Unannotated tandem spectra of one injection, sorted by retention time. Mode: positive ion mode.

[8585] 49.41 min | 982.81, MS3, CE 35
677.6533:223 911.8710:239 924.2521:280 935.4872:202 937.3602:301 939.2711:673 941.3326:486 945.2417:481 946.2823:384 948.8849:505 949.8818:790 951.0726:455 956.3940:536 959.3953:323 962.5686:564 963.9365:709 964.6221:895 965.4088:194 966.5380:273 967.3652:825 969.3237:999 971.2421:233

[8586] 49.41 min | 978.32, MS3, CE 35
827.0438:269 853.8544:522 865.8813:515 893.5114:370 905.7437:494 913.3004:377 924.0758:338 925.4516:302 934.3034:260 934.9344:581 937.1275:999 937.9542:323 941.1187:536 946.2105:418 950.4380:490 951.1568:248 953.6232:594 959.3682:478 962.0237:410 963.0936:681 965.0336:738 967.2570:402

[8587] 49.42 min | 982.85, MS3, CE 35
656.7251:255 849.9835:436 905.1134:303 911.5430:370 921.3124:401 930.2893:700 931.2231:278 935.8613:348 940.3030:289 941.3921:253 942.0726:237 945.6010:223 948.2173:452 949.0399:331 949.8949:329 953.6704:548 960.7617:284 963.0155:349 966.1819:369 966.8523:940 969.2961:999 969.9049:263

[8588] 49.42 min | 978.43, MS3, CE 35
900.8703:327 902.2653:719 903.4321:267 912.0408:475 917.6938:315 932.3092:531 937.1765:765 939.7393:302 940.4260:568 941.4897:269 942.2943:498 944.8315:304 946.3685:509 949.1833:936 950.5759:717 953.7000:709 956.1274:377 958.3990:999 959.5545:901 962.5917:944 965.0872:886 966.1465:655

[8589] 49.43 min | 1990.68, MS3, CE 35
1818.6064:888 1864.7107:101 1872.2947:87 1875.5330:35 1886.7192:193 1936.2625:53 1952.1616:51 1959.0620:70 1968.3433:999 1969.7183:69 1973.5623:115 1975.6873:53 1977.9780:31 1979.9685:33 1981.9573:231 1983.0164:232 1986.1252:199 1988.1716:65

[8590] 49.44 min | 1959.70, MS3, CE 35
1789.8267:183 1808.9998:198 1817.7192:80 1836.0115:339 1842.8994:365 1845.7920:48 1855.2317:54 1868.7139:168 1881.0413:999 1899.8899:37 1906.5051:35 1913.0984:263 1918.8284:642 1925.9675:618 1928.3384:725 1930.9268:64 1931.8367:95 1939.4868:31 1942.4219:513 1947.3152:74

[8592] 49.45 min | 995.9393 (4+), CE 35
973.7694:140 974.9705:90 978.0222:188 982.7173:442 1247.1514:51 1729.7023:315 1898.6342:390 1903.9114:98 1921.0382:103 1931.9904:309 1941.3368:57 1942.4880:450 1944.9042:62 1956.9979:617 1970.9301:55 1973.8381:72 1982.6838:48 1983.9426:51 1986.7332:124 1990.1127:48 1991.4269:999 1994.5549:115

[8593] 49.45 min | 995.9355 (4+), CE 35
966.2084:37 970.9370:98 973.8352:199 975.3579:470 977.8042:39 978.4048:683 980.1614:34 982.7559:999 1976.2147:39 1977.6394:183 1981.7059:81

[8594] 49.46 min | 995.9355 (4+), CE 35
973.4625:70 974.6494:61 977.9385:51 982.1121:52 982.9198:72 1793.5927:84 1890.3743:61 1918.3956:73 1943.3925:169 1959.8224:181 1963.7760:100 1968.4695:616 1971.9823:130 1975.4260:905 1978.0261:624 1982.1661:999 1982.9939:714 1986.2659:179 1988.7855:142 1990.7145:92 1996.2323:52 1999.5862:157

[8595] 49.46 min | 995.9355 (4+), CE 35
955.7563:37 970.9858:119 973.7413:158 974.6763:71 975.4819:484 978.3738:769 979.3914:53 980.5714:47 982.8506:999 983.9292:46 1234.7380:31 1967.0896:54 1978.0643:43 1982.6869:55 1999.0087:32

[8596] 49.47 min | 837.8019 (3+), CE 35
653.4041:247 827.5617:220 929.8371:595 930.5646:171 933.6730:110 1032.5236:143 1134.0140:241 1614.5465:111 1826.8373:185 1917.1993:111 1920.3811:189 1921.3044:497 1939.4926:137 1943.4695:185 1947.8993:145 1953.5260:113 1955.0551:374 1956.4768:999 1973.1901:444 1986.2693:610 1991.3334:262 1999.5895:448

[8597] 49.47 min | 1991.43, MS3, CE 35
1651.6179:30 1806.0693:40 1873.9753:71 1894.4265:67 1895.4507:212 1903.1321:70 1928.7581:101 1930.2441:663 1945.1580:50 1956.6914:999 1960.2588:43 1963.2581:90 1966.0764:32 1966.9058:194 1970.6321:132 1972.0613:456 1974.9556:43 1985.6729:245 1986.4692:66 1987.6311:53 1988.9304:79

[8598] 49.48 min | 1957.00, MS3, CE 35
1422.5247:42 1684.8643:49 1693.2896:184 1761.8264:151 1860.8804:314 1873.8396:106 1890.5581:75 1891.7881:135 1895.1226:63 1914.1624:81 1921.4094:796 1930.2581:118 1935.7510:999 1939.1990:53 1941.3518:106 1943.0798:248 1944.2356:318 1945.8020:56 1949.1252:133 1951.7583:174 1954.1355:248 1954.8154:680

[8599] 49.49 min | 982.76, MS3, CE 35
307.0739:87 686.5915:107 868.9901:290 878.9154:219 900.7227:106 913.8365:104 920.6403:155 928.1959:199 928.9574:171 944.8760:254 945.8472:209 949.3475:293 950.0178:212 952.4481:458 953.6595:544 959.4446:230 960.6584:164 962.0375:212 964.9866:999 966.8188:681 969.2766:274 971.1169:95

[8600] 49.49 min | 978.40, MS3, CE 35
548.3045:67 623.7336:161 649.5402:108 842.2023:118 894.5403:129 899.9764:131 910.8228:137 916.7684:244 943.1331:722 943.8620:64 945.0223:207 948.2739:124 949.5285:80 950.8818:127 955.1154:730 956.0342:113 957.9084:380 959.7868:999 962.8889:283 964.5458:682 965.2058:239 966.8142:82

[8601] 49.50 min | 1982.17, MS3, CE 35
1836.9155:58 1851.5947:75 1873.2644:462 1874.0911:101 1891.6768:79 1897.0110:114 1906.7095:86 1911.3250:404 1912.4609:213 1913.9768:120 1916.3303:59 1924.9500:87 1929.6304:93 1950.1863:49 1950.9211:162 1960.2766:214 1962.2781:619 1969.7537:44 1973.8315:245 1974.7175:50 1977.4939:191 1980.3667:999

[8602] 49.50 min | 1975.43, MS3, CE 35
1836.5305:37 1864.2595:305 1875.6218:73 1886.7820:42 1899.8232:107 1905.0327:40 1910.8909:63 1912.4758:180 1915.2400:72 1928.4836:999 1937.5293:68 1944.5769:260 1952.9463:999 1959.5669:147 1960.1941:32 1964.6904:41 1970.0361:269

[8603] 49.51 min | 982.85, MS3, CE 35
555.8258:99 818.5232:99 870.9076:129 896.8196:278 910.8713:178 921.9883:109 935.6180:411 939.5579:128 941.0486:258 943.0933:112 945.8157:307 948.3623:149 949.1677:402 950.2097:214 953.7563:219 962.7482:233 964.3389:224 966.8746:432 969.4337:999 970.2582:148 971.2509:763 972.2021:116

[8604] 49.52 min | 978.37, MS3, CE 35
558.9306:271 874.6965:496 895.0162:596 896.1630:448 902.6044:400 908.7458:389 915.5906:626 919.2549:300 923.3007:312 933.0303:582 937.0871:335 940.1074:722 942.2507:264 944.6121:553 948.2661:654 950.8298:629 955.9970:339 959.7873:614 962.5911:662 964.8404:999 966.5534:404 967.5178:618

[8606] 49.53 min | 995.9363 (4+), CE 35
955.6227:83 966.3608:91 970.5599:95 973.1224:38 973.7583:239 975.0842:698 977.5045:69 978.1637:729 979.1180:45 980.4148:66 982.5767:999 1228.8848:67 1235.2363:37 1288.6738:48 1914.4089:60 1935.9967:221 1965.2089:670 1971.5585:37 1986.3236:73 1989.4143:239 1992.9818:261 1998.0563:195

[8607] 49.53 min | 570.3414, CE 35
184.0837:58 412.3044:44 434.3303:59 452.2913:767 516.4666:41 534.3597:548 552.3701:999

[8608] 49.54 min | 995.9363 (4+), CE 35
954.5513:48 955.6305:49 966.4117:37 970.9580:191 973.8000:291 975.3405:508 976.3282:43 978.3286:770 980.1528:62 982.8124:999 1272.3771:49 1282.9785:35 1820.9860:142 1921.1500:76 1942.9039:90 1963.4845:65 1964.6041:48 1968.9091:42 1972.4694:64 1974.3341:42 1994.9554:50 1998.8411:36

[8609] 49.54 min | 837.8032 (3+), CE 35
1908.5383:166 1923.0026:32 1929.4094:184 1962.1393:348 1966.6818:169 1968.3534:434 1980.2815:999 1981.1671:62 1984.7322:49 1988.7483:93 1991.9963:165 1997.8123:153 1999.9504:163

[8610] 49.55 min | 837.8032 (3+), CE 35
1717.8629:131 1837.8723:110 1876.3414:59 1894.5907:59 1898.5419:34 1909.1096:422 1916.1783:50 1942.6873:77 1947.2585:76 1948.2844:40 1961.4169:116 1964.1544:30 1966.1398:49 1975.4084:198 1983.7736:76 1985.3031:999 1986.0764:233 1986.7775:132 1994.6693:147 1999.1545:38

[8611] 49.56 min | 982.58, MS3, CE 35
379.1111:261 386.3452:194 399.9463:69 464.7101:94 642.9583:69 727.9916:273 928.7720:698 945.0162:346 966.5139:999

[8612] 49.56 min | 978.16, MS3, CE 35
489.3946:146 537.1765:802 725.8246:434 727.4266:608 776.9022:322 787.5508:348 878.7161:680 886.2834:578 915.4127:270 916.6094:168 939.2964:306 940.8464:828 943.2255:139 946.3058:999 949.9234:663 950.6289:843 956.0303:293 957.6707:506 959.6453:860 960.5429:794 961.6263:638 962.3532:762

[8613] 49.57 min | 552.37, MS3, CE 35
184.0480:144 197.3744:42 321.1884:37 351.2668:58 412.3931:39 452.3964:254 516.3972:81 534.4756:999

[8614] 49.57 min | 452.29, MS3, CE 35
184.0267:309 240.2446:33 434.3831:999

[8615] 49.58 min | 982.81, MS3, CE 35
902.0067:79 912.8433:275 915.1857:173 917.2478:201 920.7983:157 926.1479:82 927.3909:83 937.6073:162 939.0859:45 940.0824:281 941.3423:45 946.6156:336 947.7253:219 956.1888:94 956.8988:107 961.1946:96 962.2023:48 964.9199:317 967.3132:68 968.1027:43 969.4036:999 971.2468:68

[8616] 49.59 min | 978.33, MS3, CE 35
305.4641:50 633.9261:131 781.6788:61 905.8203:604 944.5247:256 950.9890:306 958.5220:160 962.4043:999 966.4643:768 967.0732:494

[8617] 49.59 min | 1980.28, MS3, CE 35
1766.4431:155 1814.2400:60 1828.5701:47 1842.8130:45 1882.8455:112 1908.7957:42 1915.5237:176 1919.1421:77 1921.0894:468 1929.4143:487 1942.1455:89 1946.7720:98 1951.3972:92 1953.5178:237 1954.1594:226 1958.7566:68 1960.4124:999 1962.8533:67 1965.4128:261 1970.3660:48 1971.9490:104 1978.2849:211

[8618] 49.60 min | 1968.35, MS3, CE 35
1818.1167:236 1843.4753:122 1846.2234:128 1865.6960:100 1875.9004:999 1886.7661:183 1887.7463:332 1890.5803:109 1909.1475:112 1926.4324:677 1939.4590:446 1940.3713:916 1942.2695:211 1949.1506:161 1950.4729:95 1953.7075:159 1958.2505:534 1961.8494:96 1963.1260:363 1963.7932:218 1965.1399:112 1966.0649:104

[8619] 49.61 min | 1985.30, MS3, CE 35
1777.1592:94 1811.3191:51 1849.0884:44 1857.2458:71 1882.3384:43 1891.2971:55 1915.8643:273 1924.1978:151 1928.0083:438 1939.5757:120 1941.3425:711 1947.3267:111 1948.2053:999 1949.3474:243 1953.1780:129 1954.1169:107 1964.8379:394 1966.1128:623 1967.3997:180 1974.3372:45 1975.6060:502

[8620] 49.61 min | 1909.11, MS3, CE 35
1062.5232:52 1401.1406:67 1415.4753:82 1634.3230:61 1642.7881:50 1699.5183:46 1716.8499:999 1803.0078:114 1846.2090:649 1848.0483:329 1860.9824:91 1863.6465:80 1871.7036:228 1875.1233:466 1879.3162:136 1883.6404:703 1887.1704:64 1890.2844:201 1892.0266:56 1893.5437:200 1902.1177:138 1905.0457:122

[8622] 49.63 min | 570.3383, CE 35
184.1190:38 412.3331:102 434.4068:44 452.2693:667 516.3487:90 534.3759:448 552.3596:999

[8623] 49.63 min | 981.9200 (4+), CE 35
964.2903:39 968.8207:32 1833.1580:113 1858.5305:124 1921.1124:30 1924.4196:226 1930.4283:49 1936.1970:95 1963.7239:41 1965.8512:58 1967.5211:55 1985.0300:335 1989.9774:130 1992.7825:322 1994.5800:999

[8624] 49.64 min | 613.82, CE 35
226.0422:280 350.3669:474 355.9932:231 387.1519:165 452.4691:719 461.0450:543 483.3246:312 496.9435:165 535.2655:363 569.8939:999 580.3454:264 586.5097:165 595.4678:233 596.3954:755 597.5447:181

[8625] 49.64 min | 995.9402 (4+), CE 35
956.5118:63 968.4873:85 975.4763:69 978.6880:52 1109.3069:82 1827.7361:249 1847.5170:61 1877.0813:84 1888.5251:322 1901.0831:78 1929.3427:741 1937.4579:161 1957.4988:76 1959.5636:40 1962.0492:67 1965.7252:49 1972.7943:41 1974.2174:79 1980.9993:502 1986.8226:999 1988.8640:80 1995.5559:62

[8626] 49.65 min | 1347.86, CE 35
399.6551:676 578.0334:683 701.9891:353 727.4956:726 941.4429:736 1113.8290:146 1219.5808:806 1265.9812:714 1297.8353:999 1307.6122:700

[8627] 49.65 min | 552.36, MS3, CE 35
184.0240:151 375.3428:53 412.2681:34 452.3399:145 516.3749:83 534.3875:999

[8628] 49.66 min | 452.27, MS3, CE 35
184.0351:305 434.2761:999

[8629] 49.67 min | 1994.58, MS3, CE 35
1872.3022:93 1881.1912:381 1884.8406:127 1904.9861:66 1913.1526:906 1915.6311:149 1918.0115:67 1928.0957:58 1932.4546:176 1938.5330:78 1943.5759:90 1950.1316:143 1970.0544:107 1970.7131:93 1972.3923:851 1973.5320:214 1982.9663:122 1984.2439:416 1986.5520:313 1989.5276:74 1990.9922:260 1992.8799:999

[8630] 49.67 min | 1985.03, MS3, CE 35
1850.2224:216 1868.7371:47 1874.5430:370 1882.1113:48 1885.3650:41 1900.5903:54 1923.0693:46 1925.8069:49 1935.4778:37 1937.4009:116 1940.0818:37 1946.1116:172 1951.8948:32 1959.9148:106 1962.1863:999 1963.3992:545 1965.1436:722 1977.9375:186 1978.5686:46 1982.1743:32 1983.2000:104

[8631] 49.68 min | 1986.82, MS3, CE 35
1784.4609:69 1852.8694:42 1858.6619:74 1885.4941:67 1908.8381:346 1917.6921:284 1919.4158:42 1920.4133:53 1922.9885:129 1927.3779:46 1929.6555:89 1939.1287:296 1943.3896:196 1953.0046:59 1955.1519:35 1956.4290:114 1960.7168:415 1963.2014:139 1964.3044:85 1965.0017:222 1968.7546:999 1976.3301:246

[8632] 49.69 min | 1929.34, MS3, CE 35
850.8681:57 1374.8242:33 1714.5837:379 1785.3066:33 1813.9382:268 1825.7249:63 1843.7312:38 1846.3872:33 1853.2810:53 1859.2456:151 1863.3118:49 1865.7122:53 1878.3538:111 1879.4619:999 1895.6633:404 1898.8655:177 1899.8882:104 1910.2517:36 1914.6467:290 1915.4319:71 1920.8254:84 1924.8518:130

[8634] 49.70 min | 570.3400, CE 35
184.0513:50 412.3094:229 434.3834:48 452.2708:710 516.4288:82 534.4199:523 552.3731:999

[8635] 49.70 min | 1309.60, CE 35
394.1044:212 456.4958:346 665.0585:225 708.7418:93 858.5286:316 964.0170:136 995.7616:370 1084.7025:175 1174.5846:161 1196.7200:225 1277.4038:276 1285.3433:999 1290.4894:100

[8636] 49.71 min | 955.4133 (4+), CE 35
918.6110:626 923.0042:670 923.8062:494 925.9702:551 926.8871:398 927.6796:511 932.6602:391 937.8626:430 939.9229:922 942.3565:999 944.1808:449 1127.0415:537 1182.7805:332 1186.7966:758 1192.9932:786 1213.1272:393 1219.2357:478 1224.3175:341 1225.1122:728 1235.0881:581 1236.1218:666 1240.9979:884

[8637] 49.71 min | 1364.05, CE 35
639.3190:131 750.3556:66 915.0404:48 1015.2643:66 1166.1366:248 1232.8439:78 1238.5991:552 1295.4358:440 1321.8381:75 1332.2278:999 1344.4479:283 1346.5513:447

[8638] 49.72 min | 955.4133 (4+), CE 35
904.9652:171 908.7565:206 923.1985:277 927.8226:212 932.5982:207 937.6360:221 939.9759:535 942.4984:999 944.3441:302 1127.1885:196 1181.0906:168 1192.7118:360 1193.5015:263 1219.2731:182 1225.1521:219 1230.1783:171 1231.2715:168 1234.7587:249 1235.4622:259 1236.3066:362 1240.9585:194 1912.3958:199

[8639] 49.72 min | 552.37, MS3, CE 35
184.1612:67 277.3426:90 412.3880:65 452.1502:71 516.3982:103 534.4440:999

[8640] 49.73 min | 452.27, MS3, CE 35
183.8971:290 434.4174:999

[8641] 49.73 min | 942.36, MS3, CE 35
306.7956:138 440.2465:161 514.4066:49 543.4418:76 562.2322:53 611.4379:271 852.2259:46 868.7034:229 870.1826:205 880.8625:267 884.7407:569 898.5072:420 899.9736:544 902.8657:188 907.8115:158 912.2640:999 913.8034:526 914.8375:121 917.6738:260 918.4081:191 930.9505:56 932.4684:42

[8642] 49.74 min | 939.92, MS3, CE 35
267.9064:91 568.8309:81 598.1223:36 606.5920:36 718.8801:94 821.8834:243 862.2088:343 872.9069:204 873.8332:64 883.5092:999 902.7322:345 906.9439:445 916.3868:46 921.0196:156 928.5660:250

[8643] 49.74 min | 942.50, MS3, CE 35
328.7360:96 394.7703:255 490.6324:292 501.9641:120 639.5054:80 664.4222:295 681.3116:162 712.4190:272 754.3117:979 854.7855:149 866.6780:224 873.8906:380 884.7808:977 897.0903:320 902.6332:125 905.3632:870 909.8088:255 911.8867:88 912.5609:528 927.3940:330 930.9229:999

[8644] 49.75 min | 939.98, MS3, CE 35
445.2706:198 491.1190:267 527.3828:86 580.1913:205 602.8634:404 858.2217:69 882.5844:121 885.8182:702 886.8549:428 889.9409:164 893.5316:112 898.2784:668 899.2455:999 906.7465:496 911.2977:496 921.9561:162 926.8936:665

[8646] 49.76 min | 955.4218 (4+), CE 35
912.2286:126 922.7003:240 926.4697:180 927.5096:148 928.1399:154 939.3647:126 940.1165:452 942.4732:999 944.6165:318 1126.9177:207 1160.1689:151 1181.2765:251 1186.5107:150 1187.2609:215 1193.0770:391 1219.0868:258 1224.8757:280 1229.2510:222 1230.3198:206 1235.1469:425 1236.4901:371 1240.8740:332

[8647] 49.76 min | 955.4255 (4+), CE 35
922.9258:224 926.5135:228 927.6708:361 932.5658:198 939.9258:613 942.2769:777 1193.3169:354 1206.9512:208 1218.9791:198 1224.7235:221 1225.4963:205 1229.1440:197 1234.9443:502 1236.3278:323 1240.9821:361 1946.5834:371 1966.5457:785 1967.7509:823 1980.7059:594 1987.6149:999 1992.7584:828 1994.7831:223

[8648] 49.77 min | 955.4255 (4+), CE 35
922.3206:213 923.3090:281 926.3203:287 927.6709:301 937.9007:256 939.8799:610 942.3129:806 1126.7808:250 1177.5461:223 1180.8253:269 1186.5389:269 1192.7434:394 1193.4410:232 1225.0015:282 1234.6884:409 1235.6758:217 1240.6552:380 1939.4166:352 1967.2170:418 1970.5924:281 1983.4437:999 1993.7755:321

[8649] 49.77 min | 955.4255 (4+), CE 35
922.7931:297 923.6827:311 926.2092:327 927.1453:299 928.0363:319 938.2426:327 940.0045:348 942.6010:999 944.3336:283 1127.0865:282 1187.2051:405 1192.6001:410 1193.4813:310 1225.2262:401 1235.3494:495 1236.5909:335 1240.9191:299 1893.6134:281 1916.1736:480 1957.6414:359 1958.8591:898 1997.8700:414

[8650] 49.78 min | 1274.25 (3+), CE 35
1187.5535:215 1196.7001:183 1236.2294:233 1237.1577:177 1242.6110:218 1248.9795:211 1253.1570:364 1256.2312:999 1258.6300:439 1261.8464:367 1689.8834:215 1773.6908:344 1779.7180:270 1788.5238:451 1789.4059:246 1874.5887:257 1972.8739:199 1979.8688:223 1981.1033:318 1986.4319:348 1987.3824:306 1994.8490:897

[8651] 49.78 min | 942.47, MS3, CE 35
357.3999:332 446.4044:287 693.9650:221 800.7974:96 826.7040:389 859.3386:401 868.4810:233 888.3701:173 895.7017:396 901.1496:113 907.3513:664 909.4069:220 913.0012:616 913.6415:332 920.2281:999 924.0982:734 926.4593:821 927.0861:380 928.4423:727 929.3000:81 930.2529:154 931.1286:694

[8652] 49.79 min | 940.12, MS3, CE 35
326.0776:132 732.2395:320 756.5566:62 818.4653:773 841.2001:139 869.0049:839 880.0568:879 886.1768:456 887.4399:104 890.6091:887 902.6761:999 904.8001:206 906.3637:729 907.2545:132 912.4947:441 916.9205:825 918.5565:417 926.8975:685 927.9978:825

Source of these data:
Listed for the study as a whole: food metagenome, blank sample
MS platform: LTQ-FT (Thermo Fisher Scientific)
Sample: food: Bread; organism: food metagenome
Dataset: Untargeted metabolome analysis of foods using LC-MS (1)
